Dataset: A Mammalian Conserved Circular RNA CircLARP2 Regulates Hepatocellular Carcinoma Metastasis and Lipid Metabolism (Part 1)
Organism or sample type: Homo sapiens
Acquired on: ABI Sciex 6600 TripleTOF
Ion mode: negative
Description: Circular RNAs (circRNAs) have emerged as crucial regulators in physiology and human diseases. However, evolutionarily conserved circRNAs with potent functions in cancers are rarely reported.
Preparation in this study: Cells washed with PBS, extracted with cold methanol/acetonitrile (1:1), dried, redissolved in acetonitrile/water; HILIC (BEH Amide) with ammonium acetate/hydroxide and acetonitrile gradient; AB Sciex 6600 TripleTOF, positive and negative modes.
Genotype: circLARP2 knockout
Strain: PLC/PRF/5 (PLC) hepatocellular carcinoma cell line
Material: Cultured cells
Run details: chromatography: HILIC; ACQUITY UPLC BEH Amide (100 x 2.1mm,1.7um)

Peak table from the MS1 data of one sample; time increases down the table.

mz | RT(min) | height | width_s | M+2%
948.5897 | 12.45 | 3.7e5 | 12 | -
906.5487 | 12.45 | 2.7e5 | 6 | -
820.5941 | 12.45 | 2.6e5 | 8 | -
900.5342 | 12.45 | 2.3e5 | 7 | -
902.5972 | 12.45 | 1.3e5 | 13 | -
1236.7312 | 12.45 | 1.3e5 | 10 | 51
932.6120 | 12.45 | 1.3e5 | 11 | -
1282.7242 | 12.45 | 1.3e5 | 5 | -
1220.7502 | 12.46 | 1.1e6 | 7 | 30
960.6726 | 12.46 | 8.0e5 | 7 | 25
802.6439 | 12.46 | 3.6e5 | 6 | -
1142.7399 | 12.46 | 2.5e5 | 8 | 59
636.5961 | 12.46 | 2.4e5 | 7 | -
1288.7334 | 12.46 | 2.1e5 | 6 | -
203.0602 | 12.46 | 1.5e5 | 36 | -
1337.8688 | 12.46 | 1.2e5 | 5 | -
1612.1919 | 12.46 | 1.2e5 | 7 | -
656.5854 | 12.46 | 1.2e5 | 12 | -
325.1854 | 12.46 | 1.1e5 | 41 | -
1451.8664 | 12.46 | 1.0e5 | 6 | -
650.5755 | 12.48 | 5.5e5 | 6 | -
954.6067 | 12.48 | 5.4e5 | 10 | 16
919.6307 | 12.48 | 2.7e5 | 8 | -
1265.8506 | 12.48 | 2.3e5 | 6 | -
1204.7992 | 12.48 | 2.2e5 | 7 | -
936.6308 | 12.48 | 2.1e5 | 8 | -
904.6475 | 12.48 | 2.0e5 | 7 | -
1016.5786 | 12.48 | 1.6e5 | 8 | -
920.6800 | 12.48 | 1.4e5 | 12 | -
248.9613 | 12.48 | 1.4e5 | 11 | -
876.5878 | 12.48 | 1.4e5 | 8 | -
641.5500 | 12.48 | 1.3e5 | 6 | -
743.5454 | 12.48 | 1.1e5 | 30 | -
945.6475 | 12.50 | 3.5e5 | 8 | 23
578.5536 | 12.50 | 2.8e5 | 7 | -
962.6468 | 12.50 | 2.0e5 | 6 | -
1022.5948 | 12.50 | 1.6e5 | 10 | -
766.5415 | 12.50 | 1.4e5 | 34 | -
310.9320 | 12.50 | 1.2e5 | 8 | -
242.9441 | 12.52 | 3.0e5 | 22 | -
1357.8630 | 12.52 | 2.6e5 | 7 | 28
614.5309 | 12.52 | 2.5e5 | 6 | -
838.5227 | 12.52 | 2.1e5 | 6 | -
838.6356 | 12.52 | 1.8e5 | 9 | -
852.5769 | 12.52 | 1.7e5 | 9 | -
1500.1476 | 12.52 | 1.1e5 | 4 | -
692.5469 | 12.52 | 1.0e5 | 5 | -
770.5347 | 12.53 | 1.0e6 | 6 | 16
1502.1960 | 12.53 | 5.8e5 | 8 | 44
529.4644 | 12.53 | 4.0e5 | 7 | -
910.6600 | 12.53 | 3.3e5 | 7 | -
934.6590 | 12.53 | 2.2e5 | 8 | -
1004.7276 | 12.53 | 2.0e5 | 7 | -
832.5069 | 12.53 | 1.8e5 | 6 | -
1570.1826 | 12.53 | 1.6e5 | 5 | -
1476.1770 | 12.53 | 1.6e5 | 7 | 60
994.4968 | 12.53 | 1.1e5 | 6 | -
784.5887 | 12.55 | 1.1e6 | 8 | -
912.6337 | 12.55 | 1.0e6 | 8 | 16
822.5661 | 12.55 | 8.2e5 | 8 | -
794.6554 | 12.55 | 6.9e5 | 7 | -
612.5593 | 12.55 | 3.9e5 | 7 | -
1432.1164 | 12.55 | 3.3e5 | 7 | 47
826.5624 | 12.55 | 3.3e5 | 13 | 24
908.6476 | 12.55 | 2.7e5 | 6 | -
705.5569 | 12.55 | 2.3e5 | 7 | -
980.6214 | 12.55 | 2.1e5 | 7 | -
1454.0991 | 12.55 | 1.3e5 | 5 | -
309.2807 | 12.55 | 1.2e5 | 6 | -
854.5065 | 12.55 | 1.1e5 | 6 | -
304.9150 | 12.55 | 1.0e5 | 25 | -
870.6618 | 12.57 | 1.2e6 | 8 | -
864.5378 | 12.57 | 1.1e6 | 8 | 13
797.5928 | 12.57 | 1.0e6 | 8 | -
784.6262 | 12.57 | 9.7e5 | 8 | 11
830.6332 | 12.57 | 8.7e5 | 11 | -
1480.9325 | 12.57 | 7.8e5 | 6 | 47
1528.2118 | 12.57 | 6.9e5 | 7 | 59
786.5233 | 12.57 | 3.1e5 | 9 | -
1395.8772 | 12.57 | 2.8e5 | 8 | 45
932.5243 | 12.57 | 2.3e5 | 8 | -
1596.1990 | 12.57 | 2.3e5 | 6 | 49
1488.1452 | 12.57 | 2.1e5 | 9 | -
940.6740 | 12.57 | 1.8e5 | 5 | -
249.9786 | 12.57 | 1.8e5 | 67 | -
890.5512 | 12.57 | 1.8e5 | 6 | -
974.6065 | 12.57 | 1.3e5 | 7 | -
774.5440 | 12.57 | 1.2e5 | 9 | -
791.5605 | 12.57 | 1.0e5 | 5 | -
858.5217 | 12.59 | 1.2e6 | 7 | 14
826.6807 | 12.59 | 7.7e5 | 7 | 14
1480.1142 | 12.59 | 6.7e5 | 5 | 55
1484.1475 | 12.59 | 4.7e5 | 6 | 45
926.5083 | 12.59 | 3.9e5 | 8 | 19
1556.2471 | 12.59 | 3.6e5 | 6 | -
842.5458 | 12.59 | 2.2e5 | 7 | -
1524.2274 | 12.59 | 2.1e5 | 6 | -
1508.1439 | 12.59 | 2.0e5 | 6 | -
864.6549 | 12.59 | 1.8e5 | 8 | -
768.5913 | 12.59 | 1.6e5 | 20 | -
1510.1480 | 12.59 | 1.4e5 | 5 | -
1548.1000 | 12.59 | 1.4e5 | 6 | -
884.5369 | 12.59 | 1.4e5 | 6 | -
822.6048 | 12.60 | 3.0e5 | 18 | 23
846.5669 | 12.60 | 2.7e5 | 5 | -
1554.2250 | 12.60 | 1.8e5 | 6 | -
873.4869 | 12.60 | 1.3e5 | 6 | -
1700.2936 | 12.62 | 1.3e6 | 5 | 57
814.6440 | 12.62 | 1.1e6 | 6 | -
676.5915 | 12.62 | 8.7e5 | 8 | 18
1006.7004 | 12.62 | 4.8e5 | 5 | 65
728.9332 | 12.62 | 3.9e5 | 5 | -
847.6790 | 12.62 | 3.8e5 | 4 | -
768.6384 | 12.62 | 2.8e5 | 6 | -
281.2493 | 12.62 | 2.1e5 | 10 | -
1033.7217 | 12.62 | 1.7e5 | 4 | -
988.7025 | 12.62 | 1.5e5 | 5 | -
464.3162 | 12.62 | 1.5e5 | 7 | -
630.5858 | 12.62 | 1.3e5 | 6 | -
747.6137 | 12.62 | 1.2e5 | 5 | -
786.6627 | 12.62 | 1.0e5 | 7 | -
1369.8631 | 12.63 | 9.7e5 | 7 | 31
1609.2289 | 12.63 | 3.8e5 | 4 | 44
1221.8234 | 12.63 | 3.1e5 | 7 | -
906.6615 | 12.63 | 2.4e5 | 6 | -
1323.8579 | 12.63 | 2.1e5 | 6 | -
928.6284 | 12.63 | 1.9e5 | 5 | -
1100.6855 | 12.63 | 1.8e5 | 5 | -
1146.6876 | 12.63 | 1.7e5 | 4 | -
1277.8517 | 12.63 | 1.5e5 | 6 | -
820.6716 | 12.63 | 1.3e5 | 6 | -
806.6333 | 12.65 | 1.2e6 | 10 | 18
1657.3264 | 12.65 | 2.6e5 | 9 | -
850.6530 | 12.67 | 2.9e5 | 11 | -
987.6364 | 12.69 | 9.1e5 | 11 | -
1750.8867 | 12.69 | 4.4e5 | 4 | -
1738.3486 | 12.70 | 8.2e5 | 8 | 61
1670.8610 | 12.70 | 4.6e5 | 6 | -
1426.1876 | 12.70 | 4.3e5 | 12 | 48
874.6695 | 12.70 | 3.9e5 | 10 | -
859.2205 | 12.70 | 3.2e5 | 8 | -
1658.3389 | 12.70 | 2.9e5 | 9 | -
799.6059 | 12.70 | 2.8e5 | 9 | -
236.1058 | 12.70 | 2.2e5 | 110 | -
849.6505 | 12.72 | 4.8e5 | 22 | -
613.5061 | 12.72 | 3.6e5 | 7 | -
217.8005 | 12.72 | 2.2e5 | 11 | -
1699.3370 | 12.73 | 5.8e5 | 8 | 54
988.6397 | 12.73 | 5.5e5 | 11 | -
1515.2247 | 12.73 | 2.3e5 | 13 | -
1567.2567 | 12.75 | 8.9e5 | 7 | 59
1058.7003 | 12.75 | 3.2e5 | 9 | -
800.6200 | 12.77 | 9.6e5 | 14 | 15
826.6368 | 12.77 | 7.7e5 | 12 | -
1674.3233 | 12.77 | 7.7e5 | 6 | -
1712.3313 | 12.77 | 5.1e5 | 9 | -
1452.2028 | 12.77 | 3.6e5 | 10 | -
726.6281 | 12.77 | 3.6e5 | 7 | -
1777.3770 | 12.77 | 2.8e5 | 4 | -
1517.2380 | 12.77 | 2.1e5 | 11 | -
1180.7972 | 12.78 | 1.3e6 | 8 | 26
732.5848 | 12.78 | 5.3e5 | 10 | -
972.6644 | 12.78 | 2.0e5 | 24 | -
639.5230 | 12.80 | 1.0e6 | 8 | 12
822.5668 | 12.80 | 6.5e5 | 10 | -
870.6240 | 12.80 | 4.0e5 | 19 | 82
1233.8231 | 12.80 | 2.2e5 | 7 | -
945.6446 | 12.80 | 1.6e5 | 7 | -
821.6343 | 12.82 | 6.3e5 | 10 | 33
961.6215 | 12.82 | 6.1e5 | 8 | 25
936.6740 | 12.82 | 5.1e5 | 10 | -
1713.3339 | 12.82 | 4.8e5 | 11 | -
1648.3099 | 12.82 | 4.8e5 | 10 | -
1518.2433 | 12.82 | 2.8e5 | 7 | -
962.6880 | 12.82 | 1.6e5 | 7 | -
1481.1810 | 12.82 | 1.4e5 | 3 | -
701.5356 | 12.82 | 9.9e4 | 33 | -
1154.7827 | 12.83 | 8.4e5 | 7 | -
928.6295 | 12.83 | 8.1e5 | 9 | -
798.5662 | 12.83 | 2.7e5 | 6 | -
910.6560 | 12.83 | 2.4e5 | 9 | -
1686.3137 | 12.83 | 2.4e5 | 9 | 77
1029.6081 | 12.83 | 1.7e5 | 7 | -
665.5389 | 12.85 | 1.0e6 | 7 | 13
844.6095 | 12.85 | 9.0e5 | 19 | 43
716.5623 | 12.85 | 8.3e5 | 9 | -
967.6385 | 12.85 | 7.0e5 | 8 | 20
864.6519 | 12.85 | 2.9e5 | 9 | -
895.6675 | 12.85 | 2.2e5 | 8 | -
848.5809 | 12.85 | 1.8e5 | 11 | -
802.5639 | 12.85 | 1.6e5 | 58 | -
889.6220 | 12.85 | 1.3e5 | 6 | -
1207.8097 | 12.87 | 1.2e6 | 7 | 30
1161.8034 | 12.87 | 5.5e5 | 8 | 19
796.5897 | 12.87 | 4.8e5 | 7 | -
1163.7538 | 12.87 | 3.3e5 | 14 | -
1085.7202 | 12.87 | 2.2e5 | 7 | -
807.6384 | 12.87 | 2.1e5 | 8 | -
652.5908 | 12.87 | 1.9e5 | 6 | -
1275.7960 | 12.87 | 1.8e5 | 4 | -
1035.6260 | 12.87 | 1.7e5 | 7 | -
823.6748 | 12.87 | 1.6e5 | 9 | -
996.6172 | 12.87 | 1.5e5 | 5 | -
1165.7619 | 12.87 | 1.3e5 | 14 | -
1239.8353 | 12.87 | 1.2e5 | 6 | -
1192.7987 | 12.89 | 7.2e5 | 7 | 32
954.6453 | 12.89 | 6.5e5 | 16 | -
980.6622 | 12.89 | 2.9e5 | 13 | -
766.5792 | 12.89 | 2.5e5 | 7 | -
852.6535 | 12.89 | 2.4e5 | 21 | -
806.5862 | 12.89 | 1.1e5 | 31 | -
1048.6488 | 12.89 | 1.0e5 | 10 | -
890.6994 | 12.90 | 3.2e5 | 7 | -
971.6597 | 12.90 | 2.6e5 | 11 | -
1478.2184 | 12.90 | 2.0e5 | 9 | 57
1726.3535 | 12.90 | 1.5e5 | 8 | -
1146.7914 | 12.90 | 1.2e5 | 6 | -
1260.7836 | 12.90 | 1.2e5 | 4 | -
848.6539 | 12.92 | 5.1e5 | 22 | -
626.5754 | 12.92 | 3.7e5 | 7 | -
1738.3466 | 12.92 | 3.6e5 | 7 | 60
810.5671 | 12.92 | 2.9e5 | 21 | -
700.5319 | 12.92 | 2.4e5 | 20 | -
941.6392 | 12.92 | 2.4e5 | 11 | -
1164.7572 | 12.92 | 2.3e5 | 18 | -
783.6109 | 12.92 | 2.1e5 | 8 | -
810.6046 | 12.92 | 1.9e5 | 9 | -
833.6130 | 12.92 | 1.9e5 | 15 | -
1002.6005 | 12.92 | 1.6e5 | 7 | -
973.6589 | 12.92 | 1.1e5 | 12 | -
769.6262 | 12.94 | 1.0e6 | 7 | -
596.5649 | 12.94 | 4.1e5 | 6 | -
856.6479 | 12.94 | 2.8e5 | 19 | -
824.5820 | 12.94 | 2.3e5 | 8 | -
942.6492 | 12.94 | 2.3e5 | 9 | -
956.6517 | 12.94 | 1.4e5 | 14 | -
1009.6273 | 12.94 | 1.1e5 | 8 | -
909.6436 | 12.94 | 1.0e5 | 9 | -
746.5168 | 12.94 | 9.9e4 | 9 | -
1061.6428 | 12.95 | 4.3e5 | 11 | 24
1055.6259 | 12.95 | 4.1e5 | 9 | -
915.6340 | 12.95 | 2.8e5 | 16 | 48
1123.6136 | 12.95 | 1.7e5 | 9 | -
983.6229 | 12.95 | 1.5e5 | 9 | -
788.5848 | 12.95 | 1.2e5 | 34 | -
1039.6470 | 12.95 | 1.2e5 | 7 | -
1129.6296 | 12.95 | 1.1e5 | 7 | -
1234.7691 | 12.97 | 5.8e5 | 6 | 31
1120.7775 | 12.97 | 5.5e5 | 7 | 26
842.6740 | 12.97 | 1.8e5 | 7 | -
1156.7552 | 12.97 | 1.4e5 | 5 | -
1302.7563 | 12.97 | 1.4e5 | 5 | -
1022.6330 | 12.97 | 1.3e5 | 12 | -
1266.7964 | 12.97 | 1.1e5 | 4 | -
1198.8087 | 12.99 | 6.5e5 | 7 | 23
882.6645 | 12.99 | 2.3e5 | 9 | -
788.5475 | 12.99 | 2.3e5 | 43 | -
1499.9264 | 12.99 | 1.4e5 | 6 | 47
230.9562 | 12.99 | 1.0e5 | 12 | -
1031.7483 | 12.99 | 1.0e5 | 4 | -
872.5712 | 12.99 | 9.9e4 | 17 | -
918.6645 | 13.01 | 7.4e5 | 8 | -
310.9320 | 13.01 | 2.8e5 | 8 | -
248.9616 | 13.01 | 2.7e5 | 12 | -
824.6669 | 13.01 | 2.2e5 | 6 | -
650.6114 | 13.01 | 2.1e5 | 7 | -
908.6801 | 13.01 | 1.8e5 | 9 | -
743.6128 | 13.01 | 1.7e5 | 8 | -
316.9489 | 13.01 | 1.5e5 | 10 | -
762.5688 | 13.01 | 1.1e5 | 17 | -
696.6178 | 13.03 | 9.9e5 | 8 | -
972.7392 | 13.03 | 8.8e5 | 6 | 18
678.6074 | 13.03 | 8.7e5 | 8 | 27
840.5774 | 13.03 | 8.0e5 | 9 | 17
732.5792 | 13.03 | 7.5e5 | 6 | 12
1086.7323 | 13.03 | 5.2e5 | 6 | -
746.5721 | 13.03 | 5.2e5 | 7 | 18
708.6183 | 13.03 | 4.4e5 | 6 | 19
682.5829 | 13.03 | 3.9e5 | 5 | -
622.5800 | 13.03 | 2.3e5 | 8 | -
1189.7703 | 13.03 | 2.2e5 | 12 | -
908.5642 | 13.03 | 2.0e5 | 6 | -
1562.9334 | 13.03 | 1.7e5 | 6 | -
378.9197 | 13.03 | 1.4e5 | 10 | -
1585.2686 | 13.03 | 1.3e5 | 6 | -
934.5803 | 13.03 | 1.1e5 | 7 | -
221.1550 | 13.03 | 1.1e5 | 59 | -
686.5886 | 13.03 | 1.1e5 | 5 | -
1008.7160 | 13.03 | 1.0e5 | 4 | -
871.6974 | 13.04 | 7.8e5 | 4 | -
938.6915 | 13.04 | 2.9e5 | 23 | -
778.5687 | 13.04 | 2.7e5 | 8 | -
916.6065 | 13.04 | 2.3e5 | 4 | -
1477.8811 | 13.04 | 1.7e5 | 5 | -
811.5693 | 13.04 | 1.7e5 | 21 | -
746.4982 | 13.04 | 1.5e5 | 7 | -
703.6026 | 13.04 | 1.4e5 | 6 | -
718.5774 | 13.04 | 1.4e5 | 10 | -
670.6021 | 13.04 | 1.4e5 | 6 | -
628.5464 | 13.06 | 9.7e5 | 7 | 38
990.6525 | 13.06 | 9.1e5 | 8 | 14
1409.8937 | 13.06 | 8.1e5 | 7 | 33
984.6353 | 13.06 | 3.7e5 | 8 | 33
854.2301 | 13.06 | 2.5e5 | 7 | -
953.5940 | 13.06 | 2.1e5 | 7 | -
896.6820 | 13.06 | 2.0e5 | 21 | -
876.6582 | 13.06 | 1.8e5 | 8 | -
1052.6221 | 13.06 | 1.4e5 | 6 | -
1006.6211 | 13.06 | 1.4e5 | 6 | -
902.5481 | 13.06 | 1.2e5 | 8 | -
233.9309 | 13.06 | 1.0e5 | 57 | -
898.7017 | 13.08 | 9.8e5 | 7 | 16
1664.3540 | 13.08 | 7.1e5 | 5 | 69
706.5636 | 13.08 | 5.8e5 | 7 | -
968.6539 | 13.08 | 4.6e5 | 7 | -
652.5910 | 13.08 | 3.4e5 | 7 | -
938.6361 | 13.08 | 3.1e5 | 7 | -
1582.2681 | 13.08 | 2.9e5 | 7 | 48
752.5543 | 13.08 | 2.8e5 | 7 | -
1732.3392 | 13.08 | 2.8e5 | 5 | 85
1060.7166 | 13.08 | 2.5e5 | 6 | -
1363.8864 | 13.08 | 2.0e5 | 8 | -
720.4829 | 13.08 | 1.7e5 | 5 | -
677.5868 | 13.08 | 1.4e5 | 4 | -
491.3615 | 13.08 | 1.0e5 | 26 | -
946.7268 | 13.09 | 5.9e5 | 7 | 18
893.6866 | 13.09 | 4.3e5 | 8 | -
1672.3777 | 13.09 | 3.7e5 | 4 | -
1618.3463 | 13.09 | 2.9e5 | 9 | 57
726.6278 | 13.09 | 2.2e5 | 15 | -
647.6200 | 13.09 | 2.0e5 | 4 | -
895.7002 | 13.09 | 1.8e5 | 4 | -
936.5838 | 13.09 | 1.8e5 | 8 | -
1058.6402 | 13.09 | 1.6e5 | 11 | -
863.7060 | 13.09 | 1.4e5 | 7 | -
743.5818 | 13.11 | 1.0e6 | 22 | -
1291.8665 | 13.11 | 3.3e5 | 6 | -
301.9183 | 13.11 | 2.2e5 | 8 | -
1608.2791 | 13.11 | 2.1e5 | 9 | -
220.1470 | 13.11 | 1.9e5 | 9 | -
1674.3859 | 13.11 | 1.9e5 | 9 | -
1706.3269 | 13.11 | 1.7e5 | 4 | -
1638.3360 | 13.13 | 4.5e5 | 6 | 48
1593.3350 | 13.13 | 2.4e5 | 4 | -
849.6645 | 13.13 | 2.3e5 | 8 | -
1519.8505 | 13.13 | 2.0e5 | 7 | -
1557.2547 | 13.13 | 1.6e5 | 5 | -
690.2753 | 13.13 | 1.5e5 | 7 | -
886.6150 | 13.13 | 1.0e5 | 14 | -
804.5797 | 13.15 | 1.3e6 | 53 | -
1643.3568 | 13.15 | 5.6e5 | 6 | 54
995.6672 | 13.15 | 3.5e5 | 12 | 23
729.6178 | 13.15 | 3.3e5 | 7 | -
772.5158 | 13.15 | 2.9e5 | 6 | -
942.6404 | 13.15 | 2.8e5 | 8 | -
989.6549 | 13.15 | 2.7e5 | 12 | -
1612.3183 | 13.15 | 2.7e5 | 6 | 58
806.6110 | 13.15 | 2.6e5 | 9 | -
958.6190 | 13.15 | 1.9e5 | 7 | -
829.1094 | 13.15 | 1.8e5 | 6 | -
690.9480 | 13.15 | 1.8e5 | 6 | -
1057.6375 | 13.15 | 1.2e5 | 19 | -
848.5806 | 13.15 | 1.2e5 | 8 | -
1400.8689 | 13.15 | 1.1e5 | 8 | -
734.6333 | 13.16 | 6.6e5 | 8 | -
1373.8493 | 13.16 | 3.7e5 | 8 | 59
792.5935 | 13.16 | 2.9e5 | 7 | -
867.6714 | 13.16 | 2.4e5 | 6 | -
890.5924 | 13.16 | 2.3e5 | 10 | -
1467.8356 | 13.16 | 2.3e5 | 7 | -
927.5774 | 13.16 | 1.9e5 | 5 | -
1617.3347 | 13.16 | 1.8e5 | 5 | -
1474.2662 | 13.16 | 1.5e5 | 8 | -
814.6801 | 13.16 | 1.4e5 | 7 | -
1711.3423 | 13.16 | 1.3e5 | 6 | -
1441.8375 | 13.16 | 1.2e5 | 6 | -
964.6361 | 13.18 | 5.4e5 | 7 | -
984.7384 | 13.18 | 4.4e5 | 7 | -
1405.8594 | 13.18 | 2.3e5 | 8 | 50
1098.7315 | 13.18 | 2.0e5 | 5 | -
700.6119 | 13.18 | 1.6e5 | 12 | -
654.6066 | 13.18 | 1.6e5 | 7 | -
988.6642 | 13.18 | 1.5e5 | 9 | -
1520.8550 | 13.18 | 1.4e5 | 6 | -
851.6669 | 13.18 | 1.4e5 | 7 | -
913.6290 | 13.18 | 1.2e5 | 5 | -
1556.2539 | 13.18 | 1.1e5 | 10 | -
773.6563 | 13.20 | 1.1e6 | 8 | 17
920.6792 | 13.20 | 1.1e6 | 10 | -
823.6493 | 13.20 | 1.6e5 | 9 | -
963.6369 | 13.20 | 1.5e5 | 7 | -
654.5626 | 13.21 | 1.3e6 | 7 | -
732.5791 | 13.21 | 6.9e5 | 6 | -
880.6915 | 13.21 | 3.0e5 | 8 | -
779.5715 | 13.21 | 1.9e5 | 10 | -
703.6024 | 13.21 | 1.7e5 | 5 | -
709.6220 | 13.21 | 1.4e5 | 6 | -
697.5446 | 13.21 | 1.2e5 | 9 | -
892.6059 | 13.21 | 1.1e5 | 8 | -
1037.6432 | 13.21 | 1.0e5 | 4 | -
